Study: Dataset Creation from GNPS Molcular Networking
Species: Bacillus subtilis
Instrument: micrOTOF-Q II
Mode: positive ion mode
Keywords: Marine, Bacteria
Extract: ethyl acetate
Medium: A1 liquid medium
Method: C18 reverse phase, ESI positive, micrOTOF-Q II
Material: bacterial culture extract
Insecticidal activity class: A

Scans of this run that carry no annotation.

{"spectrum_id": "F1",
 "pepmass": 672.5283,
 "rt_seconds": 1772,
 "mz_array": [121.060,357.141,358.148,359.154,371.212,415.243,423.292,439.266,459.278,460.290,461.279,655.448,672.526],
 "intensity_array": [5,20,7,9,5,5,6,4,100,16,5,5,79]}

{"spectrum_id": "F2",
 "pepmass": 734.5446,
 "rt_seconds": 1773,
 "mz_array": [109.097,280.264,591.532,592.536,593.546,732.557,732.829,734.540],
 "intensity_array": [4,4,100,53,11,12,7,22]}

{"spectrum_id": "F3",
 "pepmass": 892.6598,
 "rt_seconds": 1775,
 "mz_array": [96.080,111.137,120.075,130.028,133.084,271.049,275.231,284.099,310.178,314.211,323.257,330.304,334.252,341.098,384.253,412.115,423.316,478.318,496.305,645.343,648.281,656.386,729.280,794.493,873.308,876.608,878.674,887.084],
 "intensity_array": [85,56,80,65,85,67,100,65,65,67,88,61,61,64,58,79,65,65,73,64,64,70,58,56,56,79,58,59]}

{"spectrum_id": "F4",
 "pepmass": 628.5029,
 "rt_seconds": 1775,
 "mz_array": [355.218,357.149,371.223,415.253,416.258,417.258,575.383,615.450,626.547,628.497],
 "intensity_array": [6,5,6,100,19,5,6,6,8,45]}

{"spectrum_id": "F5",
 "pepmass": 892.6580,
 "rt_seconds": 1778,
 "mz_array": [133.079,266.181,269.095,270.043,308.261,311.196,357.147,363.114,363.400,390.097,413.179,422.283,423.316,425.317,429.755,449.354,496.337,506.549,561.378,607.431,616.434,677.603,685.465,763.751,803.572,867.340,876.635,877.645],
 "intensity_array": [100,29,29,94,25,32,47,36,27,30,29,33,48,24,25,31,40,46,29,26,32,25,32,25,27,27,39,53]}

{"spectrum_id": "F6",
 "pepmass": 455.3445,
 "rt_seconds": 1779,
 "mz_array": [87.046,107.088,110.023,111.115,117.092,121.098,131.085,133.102,134.084,273.028,274.029,276.232,286.257,299.180,305.251,306.255,349.177,408.309,413.181,414.191,415.194,419.289,421.327,423.208,437.354,439.338,453.327,455.339],
 "intensity_array": [5,6,5,5,5,5,5,8,6,66,9,6,5,6,22,8,5,4,100,26,16,5,5,5,6,10,7,35]}

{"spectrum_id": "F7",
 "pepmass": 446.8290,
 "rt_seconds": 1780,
 "mz_array": [100.075,105.067,107.081,109.094,117.071,125.125,130.150,149.010,275.974,279.098,285.241,292.299,293.232,295.235,296.234,365.300,367.239,385.268,386.318,392.328,403.225,404.321,409.366,413.303,429.307,431.374,432.324,444.318],
 "intensity_array": [65,69,51,54,100,67,47,59,58,65,71,53,53,62,46,53,49,47,50,55,51,60,73,72,63,51,51,62]}

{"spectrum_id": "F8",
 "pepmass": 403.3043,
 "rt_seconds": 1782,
 "mz_array": [91.043,101.057,105.093,121.107,129.061,131.087,138.991,147.101,150.902,171.136,277.222,277.329,278.218,281.276,283.247,287.229,293.218,295.230,296.228,297.249,347.279,360.136,361.140,365.303,366.293,367.292,369.151,401.295],
 "intensity_array": [13,27,13,12,13,12,17,17,15,51,83,15,45,15,33,21,13,100,37,18,14,13,13,62,28,31,16,23]}

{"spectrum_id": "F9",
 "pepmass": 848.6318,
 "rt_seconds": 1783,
 "mz_array": [109.093,117.088,133.084,285.259,311.288,329.319,371.109,373.192,376.329,379.137,397.242,424.185,424.313,425.198,447.134,449.332,465.188,529.313,635.375,652.034,780.557,815.549,831.598,832.618,833.613,835.456,845.073,848.626],
 "intensity_array": [6,8,9,5,5,6,5,6,5,5,9,6,7,5,7,8,6,6,8,6,6,6,15,71,27,5,5,100]}

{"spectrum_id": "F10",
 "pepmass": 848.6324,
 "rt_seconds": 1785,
 "mz_array": [109.025,111.110,117.084,128.147,133.087,134.085,261.175,285.275,286.293,307.283,329.314,368.270,373.187,373.315,374.187,419.514,441.276,443.206,445.378,460.251,593.521,636.385,790.509,831.596,832.607,833.598,834.596,848.635],
 "intensity_array": [4,7,4,4,14,5,4,5,4,4,7,4,36,6,16,4,4,8,4,4,8,4,5,13,51,30,5,100]}

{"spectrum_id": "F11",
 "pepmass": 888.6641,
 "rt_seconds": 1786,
 "mz_array": [101.051,174.071,283.274,284.724,285.997,291.204,297.096,299.181,308.285,309.191,309.283,348.099,351.289,355.331,389.327,398.356,413.364,421.243,424.350,428.234,439.347,447.810,463.251,497.219,633.382,674.453,779.359,875.587],
 "intensity_array": [52,46,48,61,50,48,60,55,46,49,48,66,50,64,50,67,55,49,52,56,51,76,49,62,48,50,59,100]}

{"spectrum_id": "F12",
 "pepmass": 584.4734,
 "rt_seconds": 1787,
 "mz_array": [105.063,283.170,311.186,327.201,368.396,371.227,372.233,396.416,410.444,582.599,584.474],
 "intensity_array": [5,6,4,6,5,100,25,5,4,7,25]}

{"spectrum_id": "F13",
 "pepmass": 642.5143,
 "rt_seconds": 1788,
 "mz_array": [101.052,103.035,115.070,117.088,264.174,273.234,283.264,285.271,293.185,305.249,308.253,317.283,329.300,335.293,357.146,367.198,373.109,375.303,383.219,385.214,429.248,451.348,495.358,523.405,625.465,626.461,627.466,640.560],
 "intensity_array": [13,46,13,16,16,18,13,33,14,12,11,23,14,25,17,15,13,40,15,14,28,16,12,14,100,37,25,25]}

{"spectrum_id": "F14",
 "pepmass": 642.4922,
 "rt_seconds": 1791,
 "mz_array": [103.036,109.097,117.091,279.152,285.283,310.215,311.184,317.265,329.300,330.207,333.080,335.279,336.285,341.206,355.227,373.270,375.312,429.237,459.274,553.407,567.457,580.442,625.454,626.459,626.611,629.468,640.582,642.490],
 "intensity_array": [16,4,7,4,11,4,7,6,16,4,4,9,4,4,4,4,13,10,6,4,5,5,38,9,5,7,4,100]}

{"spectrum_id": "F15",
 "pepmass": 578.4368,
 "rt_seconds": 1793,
 "mz_array": [117.092,291.218,296.105,297.110,340.167,349.254,357.146,360.134,388.148,389.170,396.242,397.232,403.179,404.176,407.305,424.327,464.152,478.144,479.141,483.372,487.275,493.156,520.192,522.203,531.407,532.266,576.186,576.412],
 "intensity_array": [80,29,37,26,24,39,24,32,16,29,34,16,23,33,56,18,18,100,34,16,29,15,23,15,19,28,15,20]}

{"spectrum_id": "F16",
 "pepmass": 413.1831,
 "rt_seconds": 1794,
 "mz_array": [109.094,115.074,117.069,123.098,131.092,154.077,197.118,253.040,254.049,269.190,273.025,274.036,282.261,285.266,291.192,295.225,352.310,353.321,357.152,371.261,373.136,381.293,394.470,395.321,396.410,410.341,411.355,413.189],
 "intensity_array": [8,7,7,7,7,7,7,6,6,7,66,17,10,6,9,8,19,13,10,7,9,11,7,15,7,9,18,100]}

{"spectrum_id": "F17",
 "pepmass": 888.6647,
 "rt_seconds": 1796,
 "mz_array": [283.240,316.201,333.250,336.098,343.989,351.246,358.261,421.226,423.317,433.910,434.137,437.817,447.314,449.339,450.123,461.332,465.368,467.236,471.284,505.360,507.236,508.320,547.357,660.457,756.213,823.367,857.274,888.661],
 "intensity_array": [76,62,65,51,50,53,56,69,45,78,45,55,46,100,46,65,50,100,64,46,54,46,50,68,54,45,46,64]}

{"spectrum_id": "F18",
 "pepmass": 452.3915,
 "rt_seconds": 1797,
 "mz_array": [100.999,105.062,109.114,111.122,117.088,133.085,177.114,213.219,268.221,273.034,276.236,296.252,298.310,301.277,310.089,315.126,359.314,377.324,381.212,405.311,413.184,414.221,417.315,419.340,431.193,435.355,436.363,450.364],
 "intensity_array": [6,13,5,6,15,27,7,7,6,31,6,6,6,71,6,11,17,10,6,11,100,9,6,7,8,34,12,9]}

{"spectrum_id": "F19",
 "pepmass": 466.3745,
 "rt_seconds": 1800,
 "mz_array": [103.042,111.112,119.070,121.088,125.150,130.162,147.080,263.225,273.252,285.291,295.129,299.231,329.303,338.131,347.105,354.350,357.161,377.061,393.355,403.337,407.323,432.308,433.339,449.337,450.342,451.447,462.412,464.316],
 "intensity_array": [100,10,9,21,12,14,10,10,9,25,14,9,35,29,9,10,9,9,10,15,9,15,12,86,18,9,9,17]}

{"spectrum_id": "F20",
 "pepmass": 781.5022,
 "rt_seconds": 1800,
 "mz_array": [116.113,123.105,132.051,293.713,307.265,312.748,341.301,357.145,383.279,391.263,392.290,393.304,394.257,402.799,411.230,423.307,424.313,425.280,440.149,455.269,459.292,470.304,505.350,552.856,559.396,607.341,643.338,781.507],
 "intensity_array": [10,17,11,9,28,13,13,16,45,16,19,13,13,14,10,28,17,13,11,11,10,9,16,10,10,11,10,100]}

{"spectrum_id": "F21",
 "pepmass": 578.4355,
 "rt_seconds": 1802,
 "mz_array": [115.075,117.089,130.038,175.134,262.192,270.719,291.224,292.222,309.235,313.177,349.253,350.281,392.275,407.294,408.299,425.326,447.299,465.346,466.345,482.372,483.343,500.383,520.170,523.385,531.415,540.403,558.408,576.376],
 "intensity_array": [27,100,24,20,11,13,90,16,13,13,85,14,10,89,29,16,18,44,18,31,12,15,15,31,15,29,11,21]}

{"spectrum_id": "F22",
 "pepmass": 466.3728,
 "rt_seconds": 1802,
 "mz_array": [103.041,104.067,105.072,109.109,115.063,123.112,265.133,285.292,293.298,295.138,329.301,331.365,338.125,343.265,347.318,379.195,387.289,391.355,392.339,403.339,404.360,413.324,425.240,449.351,450.361,451.417,461.113,464.271],
 "intensity_array": [100,8,13,10,8,7,8,9,7,8,11,8,15,12,12,9,8,7,9,19,7,7,7,28,12,10,7,17]}

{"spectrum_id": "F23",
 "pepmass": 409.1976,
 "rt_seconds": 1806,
 "mz_array": [95.080,96.044,105.065,114.094,116.055,118.072,121.067,123.114,127.124,151.116,156.148,251.044,252.072,266.248,267.173,276.258,280.297,294.276,358.307,363.294,367.262,375.274,382.315,389.245,389.354,391.331,392.304,407.270],
 "intensity_array": [23,29,17,28,25,29,23,17,15,16,77,100,44,25,23,19,35,22,31,19,39,21,21,17,25,55,21,21]}

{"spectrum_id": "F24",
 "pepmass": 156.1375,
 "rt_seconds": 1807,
 "mz_array": [97.070,101.101,134.745,150.390],
 "intensity_array": [100,70,34,70]}

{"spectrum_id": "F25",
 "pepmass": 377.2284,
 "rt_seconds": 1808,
 "mz_array": [96.031,97.092,100.072,105.067,106.076,118.053,156.140,157.142,266.263,271.022,297.234,329.258,337.312,340.292,341.260,343.299,361.307,375.290],
 "intensity_array": [4,4,22,4,5,9,100,5,5,4,8,4,4,5,7,6,5,15]}

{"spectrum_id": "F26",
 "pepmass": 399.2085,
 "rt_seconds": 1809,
 "mz_array": [91.067,95.076,98.096,100.078,109.095,113.090,132.079,135.139,223.042,259.208,273.218,277.222,295.226,300.138,301.147,311.358,338.299,342.260,347.325,357.152,358.148,359.160,363.317,365.295,366.319,380.372,397.346,399.211],
 "intensity_array": [1,1,1,1,2,1,1,1,1,1,1,3,3,2,1,1,1,1,1,6,1,1,1,2,1,1,1,100]}

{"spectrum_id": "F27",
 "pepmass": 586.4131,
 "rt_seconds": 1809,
 "mz_array": [95.073,109.118,117.096,133.089,282.180,282.260,283.263,284.268,285.243,297.277,299.220,309.327,311.198,312.188,327.205,338.097,341.370,371.229,372.232,447.376,583.564,583.838,584.439],
 "intensity_array": [5,7,9,5,5,4,100,14,6,6,4,5,5,4,6,6,11,56,13,5,4,4,6]}

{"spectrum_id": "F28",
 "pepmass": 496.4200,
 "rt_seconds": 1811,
 "mz_array": [283.175,494.565],
 "intensity_array": [4,100]}

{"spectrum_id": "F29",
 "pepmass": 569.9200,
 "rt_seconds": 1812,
 "mz_array": [105.085,109.099,127.120,130.036,142.076,273.144,291.240,298.347,316.111,327.207,364.248,371.231,372.250,399.214,419.322,425.301,426.348,427.353,441.361,443.386,526.372,552.413,553.438,566.619,567.301,567.393,567.623,567.840],
 "intensity_array": [7,9,7,12,8,8,8,15,7,9,9,37,7,7,7,8,8,9,7,8,8,28,27,14,7,8,100,7]}

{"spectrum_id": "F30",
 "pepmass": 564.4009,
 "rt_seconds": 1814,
 "mz_array": [283.260,284.268,298.338,307.266,309.188],
 "intensity_array": [100,24,10,8,5]}

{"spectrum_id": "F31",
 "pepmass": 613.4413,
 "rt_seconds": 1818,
 "mz_array": [147.101,255.235,281.051,281.247,283.268,284.262,296.331,297.336,299.054,309.201,309.260,355.066,356.070,357.075,358.070,411.366,412.353,415.254,416.034,452.480,466.494,491.061,548.604,610.407,610.570,611.191,611.429,611.586],
 "intensity_array": [10,11,14,16,67,26,15,12,14,11,10,74,65,44,16,49,15,29,23,16,13,14,13,11,59,20,14,100]}

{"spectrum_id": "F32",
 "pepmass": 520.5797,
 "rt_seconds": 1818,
 "mz_array": [176.093,268.288,270.074,270.315,288.086,289.088,294.359,296.335,297.342,298.340,300.082,301.077,307.263,312.116,323.270,330.141,331.223,344.070,353.223,386.120,387.129,404.128,416.138,427.359,518.323,518.547,518.725,520.581],
 "intensity_array": [2,2,22,5,27,2,1,3,1,2,2,1,2,2,1,4,1,7,2,2,2,9,1,1,1,3,1,100]}

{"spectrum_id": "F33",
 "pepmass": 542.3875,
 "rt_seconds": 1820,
 "mz_array": [95.089,102.063,136.074,283.262,284.266,285.254,287.232,289.121,292.061,293.059,310.060,327.198,328.208,353.224,355.231,397.277,409.328,426.117,427.120,431.063,489.052,524.427,527.402,539.594,540.398,540.549],
 "intensity_array": [4,5,5,100,16,5,4,5,31,9,5,40,7,7,4,8,7,16,8,5,7,5,9,19,5,26]}

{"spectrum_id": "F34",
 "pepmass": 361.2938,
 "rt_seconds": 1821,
 "mz_array": [105.067,107.059,116.054,118.048,123.079,129.009,131.083,137.123,268.306,290.054,303.258,309.218,311.272,315.206,316.279,317.233,318.139,319.142,325.306,327.270,329.122,332.156,343.231,344.188,344.307,347.132,347.317,359.190],
 "intensity_array": [29,45,41,37,23,33,38,39,43,32,24,31,44,37,28,39,26,29,39,44,37,40,40,43,23,30,32,100]}

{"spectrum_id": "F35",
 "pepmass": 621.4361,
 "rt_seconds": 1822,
 "mz_array": [91.051,107.083,309.277,310.284,311.290,325.285,335.289,505.335,506.324,591.369],
 "intensity_array": [6,5,100,23,7,6,4,6,4,5]}

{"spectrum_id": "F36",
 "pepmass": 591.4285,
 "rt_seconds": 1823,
 "mz_array": [589.427,591.436],
 "intensity_array": [100,14]}

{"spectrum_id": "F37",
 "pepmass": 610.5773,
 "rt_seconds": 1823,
 "mz_array": [115.071,281.051,282.042,283.039,283.267,284.265,285.010,299.060,300.057,309.273,311.289,355.070,356.074,357.065,358.072,371.103,411.361,415.036,419.009,452.482,453.490,466.486,489.056,576.437,578.122,607.423,608.420,610.570],
 "intensity_array": [4,11,5,8,36,16,16,28,8,5,9,93,27,23,7,6,18,10,6,5,5,8,8,4,7,13,14,100]}

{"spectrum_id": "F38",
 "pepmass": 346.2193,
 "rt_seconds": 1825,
 "mz_array": [97.014,98.002,99.021,101.067,105.065,106.068,107.072,108.085,113.029,114.034,120.082,121.087,126.034,128.023,130.043,144.047,145.049,232.017,346.218],
 "intensity_array": [5,16,9,3,7,9,6,3,23,11,5,5,62,3,3,12,5,3,100]}

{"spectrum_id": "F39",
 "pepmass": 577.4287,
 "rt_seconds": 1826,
 "mz_array": [115.073,117.090,157.118,270.702,271.188,284.262,289.202,291.215,309.252,320.230,349.255,367.264,368.278,389.257,407.299,408.288,425.320,426.304,440.313,447.317,465.339,482.350,483.347,520.187,523.403,541.386,556.406,559.455],
 "intensity_array": [74,87,14,15,13,14,14,93,13,19,100,49,18,32,88,17,36,21,16,17,48,15,22,17,23,26,16,14]}

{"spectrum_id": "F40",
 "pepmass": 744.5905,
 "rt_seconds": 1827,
 "mz_array": [107.069,117.089,123.077,266.829,273.239,276.185,298.168,307.252,317.253,320.299,361.301,362.288,379.313,397.374,399.400,419.346,420.354,425.270,437.328,439.392,483.359,489.264,547.315,707.491,727.548,728.549,741.484,742.549],
 "intensity_array": [29,34,33,39,91,30,32,37,39,29,60,43,54,35,31,62,59,35,45,39,34,30,87,34,100,57,30,55]}

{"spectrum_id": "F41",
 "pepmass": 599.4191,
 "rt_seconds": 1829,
 "mz_array": [291.228,301.276,309.277,310.283,311.196,311.275,327.187,415.257,441.278,451.345,454.343,585.434],
 "intensity_array": [5,6,100,20,6,4,4,6,4,4,4,10]}

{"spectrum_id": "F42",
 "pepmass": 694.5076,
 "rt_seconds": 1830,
 "mz_array": [95.086,117.084,133.079,264.166,267.170,270.019,291.239,299.168,307.257,308.302,309.273,316.105,326.306,333.278,335.168,358.161,367.276,381.313,426.311,509.463,551.508,560.380,664.450,665.465,677.504,679.501,692.490,694.516],
 "intensity_array": [18,13,12,12,18,12,24,12,32,17,28,12,14,13,26,14,12,12,16,13,13,12,89,19,22,17,29,100]}

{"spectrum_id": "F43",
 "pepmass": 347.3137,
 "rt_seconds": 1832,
 "mz_array": [99.023,101.058,105.060,106.071,107.066,108.032,113.030,114.033,121.092,126.032,127.020,277.047,284.181,285.201,293.193,303.242,304.281,311.215,313.278,328.220,331.187,331.298,332.278,344.171],
 "intensity_array": [52,15,43,52,18,26,65,43,67,40,46,32,28,14,27,54,58,49,52,33,31,100,30,6]}

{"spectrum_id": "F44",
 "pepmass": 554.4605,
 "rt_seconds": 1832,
 "mz_array": [95.081,121.094,136.082,251.117,267.000,283.169,283.255,287.261,288.256,291.225,299.060,301.265,305.258,309.271,313.180,320.185,345.296,355.079,357.069,371.104,371.225,373.076,415.257,421.356,537.438,538.440,551.630,552.616],
 "intensity_array": [5,7,5,5,6,5,7,100,19,16,8,6,8,9,6,6,8,20,7,19,21,5,6,6,36,8,18,21]}

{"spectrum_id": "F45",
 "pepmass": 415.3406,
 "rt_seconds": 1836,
 "mz_array": [91.056,105.068,109.086,159.065,269.162,271.159,277.218,288.090,288.275,295.227,296.235,302.100,333.163,347.312,361.292,365.311,379.322,413.323],
 "intensity_array": [11,5,6,4,4,5,18,4,6,30,7,27,5,4,5,29,14,100]}

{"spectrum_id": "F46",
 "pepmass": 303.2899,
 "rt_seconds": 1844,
 "mz_array": [91.047,94.107,107.068,109.005,116.057,123.108,147.102,253.215,259.211,301.245],
 "intensity_array": [20,13,100,13,22,26,7,7,20,27]}

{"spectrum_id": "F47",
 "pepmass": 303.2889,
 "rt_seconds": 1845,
 "mz_array": [48.037,81.868,93.017,105.062,107.072,113.056,131.007,232.223,268.082,290.203],
 "intensity_array": [17,17,54,100,73,88,50,25,40,33]}

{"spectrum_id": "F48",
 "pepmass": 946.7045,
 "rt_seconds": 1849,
 "mz_array": [117.091,270.027,277.181,279.082,306.141,307.138,311.275,337.215,340.330,362.188,363.180,387.347,409.327,418.254,419.258,468.364,472.223,474.315,475.314,476.326,531.266,563.286,573.590,589.570,652.471,680.454,741.318,931.689],
 "intensity_array": [6,6,6,7,11,10,8,7,8,52,23,6,7,34,16,7,6,100,71,11,7,8,8,7,7,6,10,12]}

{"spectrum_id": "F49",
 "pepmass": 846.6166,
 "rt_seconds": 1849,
 "mz_array": [141.076,261.710,271.192,278.216,283.265,284.272,284.719,292.718,294.186,307.246,321.728,322.832,323.201,337.754,357.149,363.121,366.262,375.231,380.764,383.275,388.203,428.150,455.796,471.085,491.796,496.278,522.363,832.597],
 "intensity_array": [11,12,12,11,100,59,13,22,11,14,18,11,15,17,15,12,13,11,15,12,13,11,13,12,11,11,11,11]}

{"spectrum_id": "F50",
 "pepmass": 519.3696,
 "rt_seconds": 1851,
 "mz_array": [270.073,270.309,271.080,282.071,288.086,289.093,298.351,300.081,306.123,307.131,330.147,344.070,362.190,374.125,386.117,404.147,418.245,419.269,474.310,475.315,476.318,503.335,517.383],
 "intensity_array": [41,5,7,4,61,7,4,7,28,5,8,7,12,5,7,8,64,9,100,20,5,6,7]}

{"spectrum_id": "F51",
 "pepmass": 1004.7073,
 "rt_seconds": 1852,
 "mz_array": [133.088,270.060,307.264,309.278,310.287,311.296,397.331,474.303,532.395,542.344,554.370,987.678,1004.716],
 "intensity_array": [14,5,5,100,21,8,5,6,4,5,4,6,65]}
